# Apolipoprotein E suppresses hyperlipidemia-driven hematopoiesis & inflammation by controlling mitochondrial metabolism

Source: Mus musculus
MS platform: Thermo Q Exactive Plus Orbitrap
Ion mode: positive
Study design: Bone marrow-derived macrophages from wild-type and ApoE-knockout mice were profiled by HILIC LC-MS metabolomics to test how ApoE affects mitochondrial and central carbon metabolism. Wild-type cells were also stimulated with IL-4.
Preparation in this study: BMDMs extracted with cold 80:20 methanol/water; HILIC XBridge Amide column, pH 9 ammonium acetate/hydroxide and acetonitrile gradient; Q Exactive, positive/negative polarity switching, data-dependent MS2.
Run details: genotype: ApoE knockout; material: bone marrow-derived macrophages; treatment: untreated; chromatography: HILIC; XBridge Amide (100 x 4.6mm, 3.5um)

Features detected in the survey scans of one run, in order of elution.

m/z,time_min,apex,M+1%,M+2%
158.9566,7.71,4.4e4,-,-
144.0654,7.74,2.4e5,-,-
159.0762,7.74,1.6e5,-,-
173.0919,7.74,1.2e5,-,-
268.1038,7.74,1.1e5,-,-
137.0457,7.74,6.3e4,-,-
134.0267,7.76,9.0e5,-,-
253.1279,7.76,6.2e5,-,-
159.0650,7.76,1.0e5,-,-
84.0807,7.76,1.0e5,-,-
170.1174,7.76,9.1e4,-,-
114.0549,7.76,8.9e4,-,-
124.0392,7.76,8.7e4,-,-
156.9587,7.76,7.1e4,-,-
275.1098,7.79,5.2e5,-,-
128.0705,7.79,5.2e5,-,-
189.0574,7.79,4.1e5,-,-
158.0810,7.79,2.8e5,-,-
152.0703,7.79,2.2e5,-,-
155.1288,7.79,2.1e5,-,-
292.1749,7.79,2.1e5,-,-
76.0392,7.79,1.3e5,-,-
174.1123,7.79,1.2e5,-,-
112.0504,7.79,1.2e5,-,-
155.1064,7.79,1.1e5,-,-
262.1282,7.79,9.8e4,-,-
276.1801,7.79,9.6e4,-,-
187.0963,7.79,9.6e4,-,-
232.1539,7.79,7.2e4,-,-
255.1590,7.79,6.6e4,-,-
159.0915,7.79,5.0e4,-,-
132.1059,7.82,6.6e5,-,-
172.0965,7.82,4.7e5,-,-
136.0616,7.82,4.7e5,-,-
244.0925,7.82,4.1e5,-,-
190.1071,7.82,4.0e5,-,-
132.0839,7.82,2.6e5,-,-
120.1019,7.82,2.4e5,-,-
290.1957,7.82,2.3e5,-,-
132.1566,7.82,2.1e5,-,-
129.0658,7.82,2.0e5,-,-
120.0655,7.82,1.7e5,-,-
297.1302,7.82,1.5e5,-,-
348.2010,7.82,1.5e5,-,-
295.1510,7.82,1.4e5,-,-
155.0699,7.82,1.3e5,-,-
188.0915,7.82,1.3e5,-,-
132.0657,7.82,1.2e5,-,-
69.0699,7.82,1.2e5,-,-
312.1547,7.82,1.1e5,-,-
244.1905,7.82,1.1e5,-,-
154.0610,7.82,1.1e5,-,-
226.1071,7.82,9.1e4,-,-
132.1144,7.82,9.1e4,-,-
408.1787,7.82,9.0e4,-,-
200.0916,7.82,8.6e4,-,-
204.0864,7.82,8.2e4,-,-
140.0703,7.82,8.1e4,-,-
103.9552,7.82,7.9e4,-,-
225.1887,7.82,5.7e4,-,-
232.1176,7.82,5.7e4,-,-
200.1644,7.82,5.4e4,-,-
258.0736,7.85,1.1e6,-,-
247.0575,7.85,5.5e5,-,-
202.1072,7.85,3.7e5,-,-
104.0817,7.85,3.2e5,-,-
184.0965,7.85,2.4e5,-,-
142.0860,7.85,2.3e5,-,-
250.1798,7.85,2.0e5,-,-
200.0076,7.85,1.3e5,-,-
134.0809,7.85,1.3e5,-,-
228.1954,7.85,1.3e5,-,-
260.1602,7.85,1.2e5,-,-
114.0913,7.85,1.1e5,-,-
84.0573,7.85,1.0e5,-,-
102.0913,7.85,9.9e4,-,-
80.0494,7.85,9.3e4,-,-
180.1016,7.85,7.7e4,-,-
126.0773,7.85,7.6e4,-,-
117.1021,7.85,7.4e4,-,-
196.0968,7.85,7.3e4,-,-
208.1175,7.85,6.6e4,-,-
122.0963,7.85,6.5e4,-,-
369.1300,7.85,6.1e4,-,-
212.1489,7.85,6.0e4,-,-
132.1070,7.87,9.4e5,-,-
132.0946,7.87,4.0e5,-,-
132.1100,7.87,2.4e5,-,-
211.9838,7.87,1.7e5,-,-
132.0461,7.87,1.7e5,-,-
218.1494,7.87,1.5e5,-,-
196.0067,7.87,1.2e5,-,-
271.0962,7.87,1.2e5,-,-
168.9603,7.87,1.0e5,-,-
215.9831,7.87,1.0e5,-,-
138.0913,7.87,9.7e4,-,-
256.1752,7.87,7.3e4,-,-
172.1330,7.87,6.8e4,-,-
169.0970,7.87,5.8e4,-,-
132.0963,7.90,8.1e5,-,-
104.0705,7.90,6.8e5,-,-
309.1261,7.90,4.9e5,-,-
198.0102,7.90,4.0e5,-,-
166.0512,7.90,3.3e5,-,-
224.0878,7.90,2.4e5,-,-
391.0715,7.90,2.3e5,-,-
135.0026,7.90,2.2e5,-,-
209.9869,7.90,2.1e5,-,-
255.1185,7.90,2.1e5,-,-
194.0095,7.90,1.8e5,-,-
132.1116,7.90,1.7e5,-,-
132.0772,7.90,1.6e5,-,-
156.9837,7.90,1.5e5,-,-
242.0525,7.90,1.5e5,-,-
61.0286,7.90,1.5e5,-,-
82.9448,7.90,1.5e5,-,-
150.9766,7.90,1.4e5,-,-
132.0910,7.90,1.1e5,-,-
237.0866,7.90,9.4e4,-,-
334.1854,7.90,8.6e4,-,-
232.9134,7.90,8.4e4,-,-
216.9396,7.90,8.3e4,-,-
200.0427,7.90,8.3e4,-,-
251.1850,7.90,8.1e4,-,-
156.1018,7.90,7.0e4,-,-
300.2011,7.90,6.2e4,-,-
96.0555,7.90,6.0e4,-,-
114.0661,7.93,9.8e5,-,-
140.0016,7.93,6.3e5,-,-
375.0977,7.93,4.9e5,14,-
160.0966,7.93,3.8e5,-,-
201.0731,7.93,3.5e5,-,-
337.1419,7.93,2.8e5,-,-
243.1336,7.93,2.8e5,-,-
310.1308,7.93,2.6e5,-,-
132.0929,7.93,2.4e5,-,-
266.1052,7.93,2.0e5,-,-
100.0756,7.93,1.9e5,-,-
197.9603,7.93,1.5e5,-,-
213.9341,7.93,1.3e5,-,-
198.0524,7.93,1.3e5,-,-
186.0871,7.93,1.3e5,-,-
214.9426,7.93,1.2e5,-,-
182.0783,7.93,1.2e5,-,-
138.0547,7.93,1.2e5,-,-
374.2277,7.93,1.2e5,-,-
238.9870,7.93,1.1e5,-,-
196.1177,7.93,9.9e4,-,-
211.0119,7.93,9.0e4,-,-
304.2113,7.93,8.7e4,-,-
190.1435,7.93,8.5e4,-,-
339.1402,7.93,7.8e4,-,-
254.9607,7.93,7.2e4,-,-
344.2272,7.93,6.7e4,-,-
308.1154,7.93,6.6e4,-,-
289.0702,7.93,6.6e4,-,-
206.1384,7.93,6.5e4,-,-
244.0786,7.93,6.2e4,-,-
213.1231,7.93,6.2e4,-,-
75.0552,7.93,5.3e4,-,-
182.0252,7.93,5.1e4,-,-
175.1075,7.96,6.1e5,-,-
224.0945,7.96,2.3e5,-,-
304.0607,7.96,2.1e5,-,-
359.1237,7.96,2.1e5,-,-
278.1052,7.96,1.9e5,-,-
364.1414,7.96,1.5e5,-,-
204.1228,7.96,1.5e5,-,-
176.0655,7.96,1.1e5,-,-
230.9162,7.96,1.1e5,-,-
413.0536,7.96,9.3e4,-,-
318.1904,7.96,8.0e4,-,-
299.0887,7.96,7.3e4,-,-
216.9809,7.96,6.2e4,-,-
186.1122,7.96,6.1e4,-,-
106.0861,7.99,6.8e5,-,-
225.0717,7.99,5.8e5,12,14
102.0549,7.99,2.8e5,-,-
402.0971,7.99,2.0e5,-,-
88.0756,7.99,1.9e5,-,-
150.1123,7.99,1.5e5,-,-
265.1160,7.99,1.4e5,-,-
125.0709,7.99,1.3e5,-,-
386.1232,7.99,1.2e5,-,-
315.0861,7.99,1.1e5,-,-
192.0394,7.99,1.1e5,-,-
274.1644,7.99,9.3e4,-,-
221.0917,7.99,9.3e4,-,-
127.0726,7.99,6.6e4,-,-
318.0762,7.99,5.2e4,-,-
111.0665,7.99,4.4e4,-,-
76.0756,8.02,1.1e6,-,-
206.0772,8.02,8.8e5,10,17
101.0709,8.02,7.8e5,-,-
247.1663,8.02,7.6e5,-,-
183.0612,8.02,5.5e5,-,-
80.9478,8.02,4.6e5,-,-
199.0388,8.02,4.3e5,-,-
281.0893,8.02,4.2e5,-,-
146.0810,8.02,3.9e5,-,-
